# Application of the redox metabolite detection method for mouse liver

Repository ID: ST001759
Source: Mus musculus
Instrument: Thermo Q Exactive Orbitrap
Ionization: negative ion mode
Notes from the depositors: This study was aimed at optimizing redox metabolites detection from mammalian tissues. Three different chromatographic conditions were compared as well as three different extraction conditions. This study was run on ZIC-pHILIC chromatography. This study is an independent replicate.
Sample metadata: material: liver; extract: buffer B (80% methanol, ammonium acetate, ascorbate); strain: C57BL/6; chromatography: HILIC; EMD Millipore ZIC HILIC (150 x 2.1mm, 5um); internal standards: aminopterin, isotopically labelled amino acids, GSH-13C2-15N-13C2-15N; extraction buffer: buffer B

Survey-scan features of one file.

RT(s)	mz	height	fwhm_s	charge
1189	306.922	6.9e4	44	-
1189	401.872	4.5e4	32	-
1189	576.803	3.9e4	5	-
1189	350.892	3.5e4	4	-
1189	168.013	2.2e4	18	-
1189	495.835	2.2e4	23	-
1189	125.024	2.2e4	39	-
1189	693.765	2.0e4	15	-
1189	112.999	2.0e4	20	-
1189	179.056	2.0e4	18	-
1189	328.925	1.9e4	18	-
1191	154.087	2.3e4	30	-
1191	258.909	2.0e4	3	-
1191	670.759	1.9e4	9	-
1191	341.869	1.9e4	3	-
1192	364.874	1.3e5	29	-
1192	408.855	7.6e4	9	-
1192	734.739	3.0e4	15	-
1192	388.867	2.5e4	15	-
1192	458.829	2.2e4	11	-
1192	139.077	2.1e4	9	-
1192	531.806	2.0e4	8	-
1194	200.958	5.8e4	74	-
1195	416.947	2.9e4	12	-
1195	364.991	2.2e4	14	-
1195	628.773	6.4e4	11	-
1195	840.707	4.0e4	11	-
1195	375.869	3.6e4	14	-
1195	372.861	3.4e4	9	-
1195	124.007	2.5e4	11	-
1195	146.966	2.1e4	24	-
1195	93.018	1.9e4	27	-
1196	668.764	1.9e4	6	-
1197	522.806	5.4e4	12	-
1197	405.847	3.3e4	8	-
1197	425.843	3.1e4	9	-
1197	151.076	2.2e4	23	-
1197	358.881	2.0e4	6	-
1197	413.834	1.9e4	9	-
1198	562.800	4.4e4	14	-
1198	352.865	2.9e4	12	-
1198	456.835	1.0e5	11	-
1198	355.872	5.6e4	12	-
1198	516.789	2.6e4	8	-
1198	578.774	2.5e4	8	-
1198	105.056	2.2e4	18	-
1198	166.041	1.9e4	12	-
1200	472.809	5.1e4	11	-
1200	344.853	2.9e4	15	-
1200	221.155	2.7e4	5	-
1200	644.746	2.3e4	9	-
1200	227.071	2.2e4	14	-
1200	328.889	2.0e4	11	-
1200	580.768	1.9e4	5	-
1200	97.030	1.9e4	15	-
1201	424.830	2.2e4	9	-
1201	538.779	5.1e4	9	-
1201	410.825	3.9e4	9	-
1201	450.817	2.5e4	12	-
1201	363.860	2.3e4	9	-
1203	432.816	1.2e5	10	1
1203	306.986	4.5e4	3	-
1203	282.903	3.7e4	12	-
1203	257.982	3.7e4	3	-
1203	364.991	2.4e4	5	-
1203	124.007	2.4e4	20	-
1203	368.841	2.2e4	6	-
1203	74.994	2.1e4	20	-
1203	123.009	1.9e4	9	-
1203	275.013	1.9e4	2	-
1204	554.755	2.7e4	9	-
1204	366.845	1.4e5	12	-
1204	178.934	7.2e4	18	-
1204	96.977	5.2e4	14	-
1204	222.924	3.0e4	20	-
1204	322.896	2.8e4	14	-
1204	404.841	2.2e4	11	-
1204	450.788	2.0e4	12	-
1204	96.985	1.9e4	11	-
1205	488.782	4.7e4	9	-
1206	382.819	1.2e5	14	-
1206	238.889	5.0e4	21	-
1206	206.911	4.0e4	15	-
1206	570.729	3.4e4	6	-
1206	278.882	2.8e4	6	-
1206	250.919	2.8e4	5	-
1206	338.870	2.0e4	11	-
1206	140.035	1.9e4	12	-
1206	466.791	1.8e4	11	-
1207	448.790	1.1e5	11	-
1207	384.816	2.7e4	15	-
1207	426.799	2.6e4	8	-
1207	159.103	2.1e4	29	-
1207	692.671	1.8e4	9	-
1209	360.827	3.9e4	11	-
1209	195.051	2.5e4	35	-
1209	420.816	2.4e4	7	-
1209	216.931	2.3e4	24	-
1210	464.764	8.6e4	18	-
1210	504.756	4.9e4	15	-
1210	520.730	4.1e4	20	-
1210	400.790	3.6e4	21	-
1210	586.703	3.5e4	12	-
1211	522.727	2.0e4	9	-
1212	262.878	4.6e4	12	-
1212	169.124	2.8e4	18	-
1212	564.721	2.6e4	11	-
1212	466.762	2.3e4	18	-
1212	442.772	2.2e4	11	-
1212	116.035	1.9e4	24	-
1214	344.824	4.2e4	24	-
1215	398.792	1.3e5	47	-
1215	222.885	9.6e4	50	-
1215	278.852	7.0e4	48	-
1215	112.999	2.1e4	26	-
1216	480.738	1.0e5	45	-
1216	157.051	2.0e4	50	-
1216	338.846	1.9e4	9	-
1217	458.746	1.9e4	11	-
1218	536.704	5.0e4	40	-
1218	284.268	1.9e4	9	-
1219	96.977	4.0e4	6	-
1219	482.736	3.8e4	32	-
1219	154.087	2.6e4	54	-
1219	514.712	2.2e4	3	-
1219	249.171	2.0e4	8	-
1220	580.694	2.3e4	24	-
1221	602.677	4.5e4	18	-
1221	292.192	2.1e4	5	-
1221	127.040	2.0e4	23	-
1222	718.609	2.2e4	35	-
1224	376.811	2.4e4	21	-
1224	213.143	2.1e4	15	-
1224	156.940	1.9e4	36	-
1227	756.567	2.6e4	15	-
1227	116.035	2.5e4	29	-
1227	336.809	2.3e4	41	-
1228	216.916	1.0e5	36	-
1228	74.968	6.0e4	35	-
1228	162.948	5.7e4	42	-
1228	618.652	5.1e4	37	-
1228	254.872	3.2e4	12	-
1228	620.651	2.9e4	35	-
1228	538.702	2.4e4	8	-
1231	432.738	4.3e4	24	-
1231	254.872	2.9e4	6	-
1231	160.062	2.4e4	29	-
1231	117.955	2.0e4	48	-
1233	512.686	8.7e4	23	-
1233	96.977	5.3e4	26	-
1233	172.926	5.1e4	35	-
1233	552.677	4.6e4	29	-
1233	514.684	4.4e4	23	-
1233	612.644	3.4e4	21	-
1233	598.667	2.9e4	23	-
1233	134.970	2.8e4	36	-
1233	736.581	2.1e4	14	-
1233	614.642	2.0e4	17	-
1233	438.773	2.0e4	24	-
1233	93.018	1.9e4	57	-
1233	236.125	1.9e4	3	-
1233	568.653	1.8e4	21	-
1234	139.976	1.4e5	41	-
1234	634.626	6.3e4	24	-
1234	416.764	5.2e4	38	-
1234	320.844	5.0e4	44	-
1234	200.903	3.9e4	29	-
1234	734.583	2.9e4	18	-
1235	474.731	3.5e4	23	-
1235	554.677	2.3e4	18	-
1236	496.712	1.1e5	37	-
1236	294.826	9.1e4	30	-
1236	596.669	4.9e4	19	-
1236	636.624	3.6e4	21	-
1236	650.600	2.7e4	18	-
1236	165.997	2.2e4	29	-
1236	240.857	2.1e4	3	-
1236	96.009	2.1e4	33	-
1237	336.818	1.2e5	32	-
1237	338.816	4.1e4	24	-
1237	156.914	3.9e4	32	-
1237	740.590	2.3e4	12	-
1237	436.789	2.2e4	25	-
1237	260.906	2.0e4	17	-
1238	430.740	9.1e4	29	-
1238	360.798	6.6e4	44	-
1238	436.774	4.4e4	30	-
1239	458.757	2.5e4	19	-
1239	133.066	1.9e4	11	-
1240	498.710	5.7e4	34	-
1240	432.921	5.6e4	5	-
1240	306.985	3.2e4	5	-
1240	254.872	3.0e4	15	-
1240	223.134	2.1e4	6	-
1240	166.023	2.0e4	27	-
1242	314.851	4.3e4	40	-
1242	514.712	2.5e4	12	-
1242	86.025	1.9e4	57	-
1242	74.025	1.9e4	9	-
1242	652.599	1.9e4	6	-
